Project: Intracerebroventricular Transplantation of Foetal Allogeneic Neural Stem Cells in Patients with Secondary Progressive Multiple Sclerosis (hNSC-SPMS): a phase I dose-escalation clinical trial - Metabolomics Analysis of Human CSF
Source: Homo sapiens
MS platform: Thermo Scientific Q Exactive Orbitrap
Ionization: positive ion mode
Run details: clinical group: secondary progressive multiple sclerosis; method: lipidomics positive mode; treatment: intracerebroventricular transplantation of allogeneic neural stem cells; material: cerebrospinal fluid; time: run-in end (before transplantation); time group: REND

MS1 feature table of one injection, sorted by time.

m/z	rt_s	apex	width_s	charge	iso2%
287.097	96	1.7e5	12	-	-
473.100	96	1.7e5	9	-	-
410.374	96	1.4e5	7	-	-
296.941	96	1.2e5	11	-	-
234.007	96	1.2e5	6	-	-
286.009	96	1.1e5	9	-	-
329.035	96	1.1e5	7	-	-
222.973	96	9.8e4	7	-	-
176.985	96	8.1e4	9	-	-
434.063	96	7.8e4	14	-	-
272.048	96	7.8e4	10	-	-
150.731	96	6.0e4	6	-	-
195.068	96	5.4e4	9	-	-
437.272	96	5.1e4	32	-	-
331.105	97	2.4e5	16	-	-
449.079	97	2.1e5	9	1	-
405.124	97	1.6e5	5	-	-
339.289	97	1.4e5	11	-	-
270.068	97	1.1e5	10	-	-
263.237	97	9.4e4	7	-	-
254.127	97	6.5e4	6	-	-
344.976	97	6.5e4	6	-	-
295.175	97	6.2e4	11	-	-
544.339	97	6.1e4	11	-	-
375.059	97	6.0e4	10	-	-
435.054	98	1.9e5	10	-	-
473.081	98	1.6e5	7	-	-
361.007	98	1.6e5	7	-	-
390.321	98	1.1e5	12	-	-
531.273	98	1.0e5	9	-	-
471.060	98	1.0e5	7	-	-
533.139	98	1.0e5	5	-	-
411.250	98	9.7e4	15	-	-
326.965	98	9.7e4	10	-	-
397.293	98	8.9e4	16	-	-
520.340	98	8.5e4	6	-	-
489.058	98	6.5e4	7	-	-
298.274	98	5.8e4	5	-	-
358.049	98	5.4e4	19	-	-
251.200	98	4.4e4	9	-	-
670.218	98	4.1e4	11	-	-
373.294	99	2.3e5	9	-	-
589.327	99	1.4e5	5	-	-
382.044	99	1.1e5	14	-	-
401.075	99	1.0e5	11	-	-
431.347	99	8.2e4	14	-	-
206.027	101	3.5e4	9	-	-
452.395	102	3.9e4	6	-	-
163.063	102	3.3e4	10	-	-
387.310	103	2.1e5	8	-	-
344.985	103	6.7e4	9	-	-
423.214	103	5.4e4	10	-	-
389.015	103	4.4e4	6	-	-
198.204	103	4.2e4	14	-	-
222.005	103	3.5e4	5	-	-
371.316	103	3.0e4	9	-	-
635.128	104	1.8e5	6	1	36
447.100	104	1.5e5	9	1	-
595.136	104	1.3e5	6	1	-
329.007	104	1.0e5	15	-	-
651.102	104	1.0e5	5	1	-
262.981	104	8.4e4	12	-	-
297.278	104	5.9e4	5	-	-
479.320	104	5.6e4	11	-	-
186.995	104	4.1e4	9	-	-
158.049	104	3.6e4	12	-	-
412.389	106	1.5e5	9	-	-
299.258	106	5.4e4	41	-	-
218.070	106	5.1e4	82	-	-
179.076	106	4.1e4	11	-	-
349.000	106	3.6e4	5	-	-
376.318	107	1.4e5	7	-	-
154.097	107	3.0e4	6	-	-
521.117	108	2.1e5	9	1	27
331.284	108	1.4e5	5	-	-
696.361	108	8.6e4	5	-	-
424.363	108	4.8e4	14	-	-
180.978	108	3.8e4	11	-	-
158.117	108	2.6e4	7	-	-
359.063	109	2.5e5	15	-	-
125.100	109	2.4e5	15	-	-
581.115	109	2.2e5	5	1	47
536.166	109	1.9e5	5	-	-
554.537	109	1.2e5	5	-	-
267.998	109	1.2e5	12	-	-
342.054	109	9.8e4	7	-	-
158.972	109	5.5e4	15	-	-
325.022	111	7.7e4	12	-	-
526.432	111	6.3e4	30	-	-
263.134	111	5.3e4	14	-	-
361.102	111	3.7e4	10	-	-
522.356	112	1.8e5	7	-	-
570.458	112	4.7e4	10	-	-
422.134	113	1.4e5	7	-	-
632.153	113	9.1e4	5	-	-
634.150	113	5.4e4	10	-	-
171.014	114	2.1e5	7	-	-
385.243	114	1.9e5	6	-	-
370.900	114	1.8e5	12	-	-
287.097	114	1.6e5	11	-	-
